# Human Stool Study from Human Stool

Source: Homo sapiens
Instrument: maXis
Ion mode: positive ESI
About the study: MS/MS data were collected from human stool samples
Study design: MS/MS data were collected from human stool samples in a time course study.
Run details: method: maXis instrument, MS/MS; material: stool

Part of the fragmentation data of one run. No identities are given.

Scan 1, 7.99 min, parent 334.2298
334.2287:999 304.1810:46 241.1032:44 225.2044:58 224.1920:49 206.0471:64 171.0842:44 161.0972:63 160.1123:50 154.1180:59 149.0574:90 140.1080:46 135.1154:49 127.0981:63 123.0410:348 121.0715:52 112.0710:101 84.0543:50

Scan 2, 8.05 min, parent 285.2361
202.0562:296 201.0486:650 195.0838:212 173.0553:169 147.1112:142 143.0443:374 135.1142:413 135.0411:262 133.1003:212 121.0975:199 119.0805:314 115.0535:215 110.1096:200 109.0984:421 107.0846:378 105.0663:304 95.0836:999 91.0542:199

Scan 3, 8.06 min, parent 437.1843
437.1830:999 417.3318:62 339.2325:64 309.2489:91 303.1089:72 215.1790:62 201.1576:52 175.1422:59 166.0862:54 161.1313:61 159.1170:92 155.0656:86 147.1119:65 135.1117:54 119.0822:69 113.0941:58 110.0641:58 99.0430:91

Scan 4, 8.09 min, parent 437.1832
437.1824:999 390.2825:127 371.2003:132 215.1771:178 203.1804:139 202.1625:141 200.1506:129 185.0767:136 171.1102:214 161.1296:175 160.1175:127 159.1151:237 155.0662:163 149.0879:156 145.0941:128 119.0821:135 99.0386:139 95.0840:149

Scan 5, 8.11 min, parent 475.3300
473.2942:50 457.2964:47 455.2599:45 205.1171:62 201.1617:48 189.1218:54 166.0914:144 165.0870:999 159.1118:45 149.0920:127 147.1147:88 137.0928:67 135.1149:60 133.0968:51 121.0964:54 119.0828:65 109.0986:108 105.0670:45

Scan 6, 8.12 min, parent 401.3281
383.3237:176 366.2886:217 205.1608:142 199.1413:182 185.1239:150 175.1469:166 172.0788:145 164.0651:139 161.1266:189 158.0796:174 141.0652:184 133.0976:187 119.0820:176 116.0680:374 115.0833:999 113.0690:285 107.0837:224 105.0654:209

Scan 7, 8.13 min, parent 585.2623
583.2399:513 568.2462:255 565.4149:223 298.1204:218 297.1227:244 295.1454:191 291.1894:201 205.1007:208 195.0931:191 185.1304:195 180.1005:246 173.0718:297 168.0969:185 159.0611:252 156.0745:259 155.0683:999 132.0805:172 109.0255:197

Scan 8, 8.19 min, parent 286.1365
244.0988:106 202.0519:276 201.0495:999 195.0197:107 173.1297:95 173.0541:235 172.0472:112 171.0414:225 159.1203:101 157.1008:101 143.0445:361 135.0807:97 135.0403:509 133.0945:133 131.0487:147 121.0934:155 115.0512:488 95.0956:107

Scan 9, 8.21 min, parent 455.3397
205.1891:378 203.1725:604 201.1566:783 199.1421:326 191.1734:999 189.1611:551 187.1438:468 177.1608:299 175.1435:279 173.1241:373 163.1462:380 161.1280:399 149.1264:387 147.1126:376 135.1164:539 133.0968:530 121.0985:295 119.0827:600

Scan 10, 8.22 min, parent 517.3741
517.3768:999 515.3604:159 488.3704:49 487.3673:123 485.1708:43 339.2253:53 338.2193:42 277.1738:87 264.1256:52 231.0985:48 187.1484:42 180.0980:87 175.1513:44 175.1081:50 168.0982:42 163.0359:43 131.0866:44 125.0947:49

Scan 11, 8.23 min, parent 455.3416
219.1739:412 203.1737:310 201.1589:999 191.1749:500 189.1591:625 187.1457:403 175.1402:583 161.1331:440 155.0653:520 149.1262:407 147.1146:765 145.0977:377 135.1125:476 133.0975:388 119.0829:546 109.0988:470 107.0844:377 105.0679:412

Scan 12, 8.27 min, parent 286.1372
286.1383:240 268.2963:110 259.0622:102 204.1176:115 201.0489:999 187.0125:107 171.0411:355 159.0580:117 146.8477:102 143.0484:209 136.0438:204 135.0396:333 133.0969:189 118.0724:111 115.0514:305 109.0969:157 96.0226:113 89.0205:101

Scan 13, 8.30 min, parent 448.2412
448.2418:250 402.2379:340 388.2247:305 203.1000:169 191.1044:151 177.0875:234 171.1142:168 159.1113:165 151.0726:230 146.0229:194 145.0995:221 137.0591:180 132.0088:999 121.1005:153 119.0819:161 116.0678:200 107.0853:180 95.0824:186

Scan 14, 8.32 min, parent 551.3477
549.3529:77 549.3188:64 548.3353:55 426.2710:114 301.1878:126 260.1808:139 259.1738:309 257.1649:60 251.1652:52 200.1104:58 181.1006:207 180.0971:999 137.1137:105 136.1090:485 134.0936:109 121.0856:56 119.0823:56 105.0710:56

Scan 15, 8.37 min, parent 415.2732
415.2733:999 413.2661:78 358.2704:102 357.2685:337 339.2635:107 275.1935:76 261.1796:71 221.1455:71 215.1753:79 195.1374:63 175.1429:63 161.1284:77 147.1145:95 133.0991:76 121.0994:66 119.0840:125 107.0832:95 105.0683:80

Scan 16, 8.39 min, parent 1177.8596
787.5810:13 786.5787:44 785.5769:86 767.5654:20 393.2911:20 376.2850:43 375.2824:159 359.2776:29 358.2750:232 357.2734:999 340.2634:20 339.2612:60 321.2506:10 243.2066:11 195.1332:12

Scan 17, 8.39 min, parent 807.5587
435.2880:10 434.2877:35 433.2837:108 417.2791:40 416.2768:259 415.2742:999 414.2622:25 413.2561:75 358.2766:15 357.2719:49

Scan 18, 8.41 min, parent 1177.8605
787.5870:14 786.5822:45 785.5782:71 767.5689:15 393.2917:17 376.2853:43 375.2824:157 359.2786:29 358.2755:244 357.2731:999 340.2636:19 339.2614:61 321.2498:11 243.2053:10 215.1748:17 195.1326:10

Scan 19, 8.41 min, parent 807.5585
434.2890:30 433.2838:131 431.2660:10 417.2780:38 416.2770:300 415.2741:999 414.2628:95 413.2583:319 358.2722:18 357.2728:46

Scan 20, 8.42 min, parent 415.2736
415.2745:732 413.2560:411 399.3132:93 357.2735:224 273.2155:81 215.1740:225 213.1592:97 149.1308:132 147.1125:79 145.0986:81 137.0541:90 135.0778:281 133.0999:112 133.0614:94 121.0970:89 120.0853:111 119.0831:999 107.0830:110

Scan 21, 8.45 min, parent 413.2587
413.2570:999 411.2193:53 358.2786:68 357.2725:57 339.2499:51 337.2437:94 247.1676:65 215.1747:117 213.1555:70 161.1320:71 147.1138:82 145.0972:72 135.1133:66 135.0778:78 133.1001:93 133.0633:87 119.0830:467 107.0825:102

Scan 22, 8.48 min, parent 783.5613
391.2780:49 375.2859:30 374.2674:33 373.2659:138 359.2798:37 358.2749:184 357.2715:999 356.2591:80 355.2554:177 340.2657:28 339.2590:144 337.2460:46 321.2495:41 309.2491:63 215.1741:28 195.1312:31 189.1614:34 175.1418:27

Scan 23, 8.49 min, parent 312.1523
312.1562:49 228.0661:99 227.0649:498 199.0705:189 198.0581:43 197.0545:299 170.0638:112 169.0599:999 164.1034:50 161.0556:53 159.0416:45 151.0960:48 142.0685:124 141.0665:727 138.0872:55 131.0461:225 115.0524:101 103.0518:102

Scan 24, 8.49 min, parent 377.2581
377.2569:999 358.2754:334 357.2697:709 321.1564:250 275.1938:256 247.1656:317 215.1748:498 201.1577:227 175.1471:310 161.1314:229 159.1122:225 149.1296:215 147.1128:446 135.1147:370 133.0979:419 121.0969:318 107.0831:288 105.0662:222

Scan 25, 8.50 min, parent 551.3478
427.2700:21 426.2688:60 305.1785:61 301.1847:36 262.1997:12 261.1895:18 260.1779:41 259.1737:173 181.1004:169 180.0978:999 165.0848:11 155.0650:13 138.0889:21 137.1136:20 136.1089:240 134.0924:37 126.0885:32 124.0714:27

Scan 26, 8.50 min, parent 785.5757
375.2815:56 374.2673:39 373.2665:115 359.2759:39 358.2743:295 357.2711:999 356.2600:52 355.2569:109 339.2586:114 221.1473:35 215.1778:76 207.1338:38 203.1773:41 201.1637:35 155.0680:42 149.1291:36 135.1172:42 121.1005:36

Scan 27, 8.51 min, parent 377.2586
377.2585:999 357.2711:629 321.2539:203 321.1521:201 247.1621:224 201.1605:209 189.1611:244 187.1418:249 161.1309:277 159.1113:221 147.1128:391 135.1136:292 133.0976:251 121.0965:360 119.0818:187 109.0983:284 107.0827:467 93.0696:190

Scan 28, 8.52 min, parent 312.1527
256.0684:67 228.0644:115 227.0654:418 225.0373:49 199.0686:297 197.0545:375 170.0637:181 169.0610:999 162.0613:54 161.0573:68 159.0388:91 142.0702:74 141.0667:725 135.0398:132 131.0479:77 112.0730:51 107.0877:44 103.0524:123

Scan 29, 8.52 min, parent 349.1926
347.2536:148 316.1538:132 275.1592:170 273.1829:134 257.1496:184 256.2038:134 243.1515:127 226.1428:132 216.1990:128 177.0784:303 175.0805:127 163.0710:178 149.0551:271 147.1153:223 145.0612:180 144.0488:123 128.1044:130 123.0416:999

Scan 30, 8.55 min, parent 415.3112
415.3080:269 398.3052:223 397.3025:705 254.1951:176 253.1876:179 216.1792:173 215.1745:239 213.1604:390 171.1147:220 159.1138:382 157.0986:187 145.0949:361 133.0988:179 120.0866:195 119.0823:999 109.0960:230 107.0826:275 105.0679:217

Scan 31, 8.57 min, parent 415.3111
415.3141:399 413.2564:416 398.3033:296 397.3017:772 289.2064:225 215.1767:401 213.1603:452 199.1460:328 181.1173:252 173.1300:338 171.1161:223 159.1146:246 147.1147:212 145.0996:215 135.1120:279 135.0794:283 119.0838:999 105.0683:277

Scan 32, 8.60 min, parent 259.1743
259.1741:435 242.1519:268 231.1387:217 230.1356:999 229.1285:431 225.1330:199 217.1192:242 215.1138:566 202.1202:225 201.0945:255 200.0912:285 187.1187:261 175.1487:291 174.0916:270 138.0885:201 134.0943:697 122.0947:309 106.0780:232

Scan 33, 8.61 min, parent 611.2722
611.2740:999 484.2568:123 480.9377:90 411.2270:101 337.2258:91 313.1425:94 301.1438:93 297.1301:102 294.2316:108 285.1775:135 279.1831:331 257.1558:85 231.1681:97 223.0671:102 191.1369:117 180.0941:117 155.0660:150 125.0584:117

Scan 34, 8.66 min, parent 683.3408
680.4305:70 453.3042:44 379.1421:54 372.1801:46 371.1718:132 357.2075:47 354.1686:175 353.1654:999 333.2299:48 331.1916:59 307.1546:67 285.1649:50 208.1215:46 199.1305:43 187.8017:44 180.0963:61 141.0505:55 135.1181:46

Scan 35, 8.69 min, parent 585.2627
583.2722:664 582.3298:177 357.2805:204 347.2072:172 340.2454:276 330.1059:220 291.1868:211 282.0712:177 279.2278:390 221.1276:188 161.1318:207 155.0663:999 139.0413:216 135.1177:232 133.1036:211 127.0740:200 126.9704:193 109.0289:179

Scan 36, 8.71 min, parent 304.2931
304.2937:703 302.2980:116 277.2248:89 246.1227:108 225.0762:87 216.1125:125 213.2354:212 212.2679:85 212.2307:999 180.0964:335 173.1328:98 145.0962:100 136.1107:87 121.0981:130 105.0637:104 95.0844:91 92.0572:174 91.0516:283

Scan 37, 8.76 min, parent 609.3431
609.3391:357 607.3666:39 607.3277:47 486.2676:118 485.2654:215 484.2593:999 329.2086:40 327.1499:39 316.1460:41 305.1726:41 301.1375:36 289.1442:42 287.1545:51 189.0889:38 151.0717:47 139.1074:44 137.0589:44 107.0816:40

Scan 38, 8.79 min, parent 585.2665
583.4073:162 458.6996:185 450.1826:166 396.2410:158 318.1682:162 298.1421:180 280.2290:201 221.1442:185 199.1420:213 195.1066:180 180.0989:199 173.0780:499 166.0833:215 155.0660:999 144.1028:180 125.0586:254 120.0792:232 109.0446:160

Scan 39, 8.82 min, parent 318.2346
318.2359:999 301.2093:133 255.2120:123 253.1901:117 227.1737:133 199.1456:124 183.1162:116 173.8805:133 173.1318:145 159.1112:142 149.1106:119 145.0991:163 141.1311:197 135.0428:168 109.0993:145 107.0466:346 93.0670:156 66.9815:116

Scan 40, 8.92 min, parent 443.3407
441.2516:169 245.1531:128 214.1608:130 213.1352:138 201.1560:235 166.0910:120 165.0879:999 163.1451:122 155.0102:231 151.0757:163 149.0903:255 145.0975:142 137.0954:171 135.1202:127 121.0999:140 119.0806:274 109.0977:132 105.0671:131

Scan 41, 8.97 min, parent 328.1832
328.1880:65 285.1805:189 267.1657:59 249.1483:51 215.1054:54 208.1970:91 169.0954:71 167.1254:49 162.0613:72 161.0556:428 152.0997:89 147.1122:89 135.0399:59 132.0513:129 131.0459:999 119.0717:49 104.0566:72 103.0531:382

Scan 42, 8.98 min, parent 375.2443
375.2432:629 357.2708:999 337.2455:283 261.1802:261 247.1628:237 227.1786:286 221.1477:247 215.1731:396 201.1567:232 161.1285:526 149.1288:316 147.1131:389 145.0997:239 135.1136:571 133.0977:354 121.1008:297 119.0840:335 107.0842:318

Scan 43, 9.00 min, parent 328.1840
308.2222:87 261.2202:80 217.1207:85 215.1019:103 167.1217:123 165.1168:109 162.0577:94 161.0558:227 157.0604:93 152.1024:131 149.0513:78 141.1238:79 137.0577:121 132.0501:107 131.0464:999 105.0648:85 104.0558:108 103.0530:473

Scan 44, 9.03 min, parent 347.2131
347.2134:566 345.0206:174 331.2591:176 287.2000:165 245.1086:172 239.1085:178 193.1155:178 165.0885:999 164.1500:187 160.0880:220 149.1234:239 140.0337:235 137.0957:342 135.1160:181 131.9715:163 123.0794:229 119.0879:296 109.0958:198

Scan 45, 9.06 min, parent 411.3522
235.1413:147 203.1382:154 201.1210:191 190.1303:143 189.1231:999 187.1066:149 175.1457:219 175.1054:224 174.0987:319 161.1296:163 159.1122:182 155.0668:320 150.0966:262 149.0923:841 147.1106:182 143.0824:139 121.1001:145 109.0982:149

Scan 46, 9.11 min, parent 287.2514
232.1424:190 211.1463:265 201.0455:212 170.1007:173 165.0938:217 149.1279:270 135.1159:999 133.1016:188 124.1156:289 123.1121:310 121.0980:380 110.1038:176 109.0983:785 107.0814:349 105.0689:308 103.0577:173 95.0838:500 55.9519:173

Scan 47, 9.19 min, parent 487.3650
487.3643:999 485.4734:30 485.3423:31 413.2961:38 395.3269:33 334.2358:29 324.3027:40 283.1638:59 281.2246:30 249.1015:31 228.1499:41 219.1704:35 177.1207:31 175.1461:42 171.1148:41 129.0645:50 126.0072:29 123.1167:51

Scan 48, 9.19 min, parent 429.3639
271.2007:48 204.1436:54 203.1349:147 191.1260:52 190.1270:125 189.1221:705 175.1062:163 174.1003:94 173.0909:79 161.1306:49 160.0901:53 151.1071:50 150.0951:145 149.1269:52 149.0929:999 147.1113:49 145.0581:50 121.0978:100

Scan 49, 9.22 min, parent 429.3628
287.1914:53 280.2595:66 203.1377:118 190.1257:107 189.1228:389 177.1627:53 175.1067:75 174.0998:98 173.0953:57 165.0878:51 163.0683:68 151.0704:48 150.0945:175 149.0925:999 145.0585:107 135.0739:47 116.0339:73 105.0679:64

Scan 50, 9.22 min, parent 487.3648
487.3657:999 485.3211:123 485.2623:65 485.1104:66 401.1766:63 391.7393:61 343.1489:61 333.1940:63 279.1387:63 229.1119:63 221.1490:66 213.1567:84 201.1596:85 199.1504:75 176.1527:72 161.1307:71 135.1140:73 91.0519:73

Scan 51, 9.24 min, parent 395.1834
351.1553:119 311.1701:152 272.1236:223 271.1122:149 193.0850:122 190.0806:133 185.8458:116 177.1592:143 173.0739:144 163.1442:116 161.0941:134 159.0634:118 158.0984:179 155.0668:999 137.0531:168 127.0727:210 127.0358:162 121.0973:131

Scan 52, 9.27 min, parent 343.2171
343.2158:999 327.0652:110 326.1958:114 236.1270:117 197.1247:102 165.0830:107 163.0718:115 157.0591:120 147.1163:118 137.1172:101 135.1164:123 133.0609:106 131.0796:183 115.0511:106 109.0986:210 105.0652:115 99.0418:115 95.0843:102

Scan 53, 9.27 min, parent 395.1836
311.1918:178 307.1605:228 272.1244:276 261.1175:186 225.1524:180 205.1010:172 173.0748:515 165.0806:214 161.1282:324 159.0618:194 156.0737:302 155.0677:999 141.0488:288 127.0714:228 125.0576:204 123.0425:172 99.0421:214 95.0497:188

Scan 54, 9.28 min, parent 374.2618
374.2621:365 301.1718:137 273.1789:96 199.0719:68 179.1376:66 171.0754:64 163.0695:240 149.0880:63 149.0584:137 145.0621:69 137.0557:80 133.0962:69 133.0639:103 124.0473:121 123.1182:64 123.0416:999 107.0483:112 93.0683:70

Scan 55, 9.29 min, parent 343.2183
343.2181:999 341.2027:72 338.1070:73 252.1223:108 234.1187:86 215.2506:71 206.0309:75 166.0476:71 162.0582:100 151.0692:95 148.1275:81 145.0974:85 125.0988:80 123.1192:71 121.0897:111 112.0752:111 105.0694:110 105.0327:98

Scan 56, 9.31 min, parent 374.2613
374.2575:413 355.2543:139 301.1680:150 282.1927:131 201.1650:159 178.0867:152 175.1458:159 171.1111:144 159.1163:146 157.1033:138 149.0954:137 149.0559:224 131.0790:141 131.0483:138 123.0423:999 107.0820:191 93.0679:146 55.9520:131

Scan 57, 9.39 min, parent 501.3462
501.3462:999 499.3604:347 498.3452:65 477.7608:64 469.3564:76 452.2087:59 337.2757:72 318.1750:106 317.1298:61 282.2713:76 263.1607:63 202.0080:87 187.0425:59 181.7871:60 172.1209:59 169.0989:86 159.1082:73 135.1111:69

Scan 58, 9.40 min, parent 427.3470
233.1834:314 215.1740:353 205.1528:607 201.1604:580 191.1025:394 189.1595:999 189.1226:447 177.1583:452 175.1425:634 175.1079:328 161.1284:426 159.1121:512 149.0919:616 147.1134:491 145.0981:546 133.0984:502 119.0853:388 107.0823:365

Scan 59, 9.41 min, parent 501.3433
501.3469:999 499.3636:467 498.3544:76 485.3151:66 289.1294:82 282.2735:88 265.2447:90 252.2664:69 247.1621:84 231.2135:108 224.1473:78 187.1398:79 177.1580:114 173.1261:67 137.9971:78 135.1180:96 124.0890:68 109.0976:90

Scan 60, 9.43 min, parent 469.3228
247.1655:515 219.1674:663 205.1527:623 203.1750:910 189.1585:695 189.1226:559 187.1440:703 185.1292:462 177.1588:638 175.1420:796 173.1263:969 161.1263:490 159.1113:456 149.0937:999 145.0987:568 135.1123:488 131.0850:559 121.0995:477
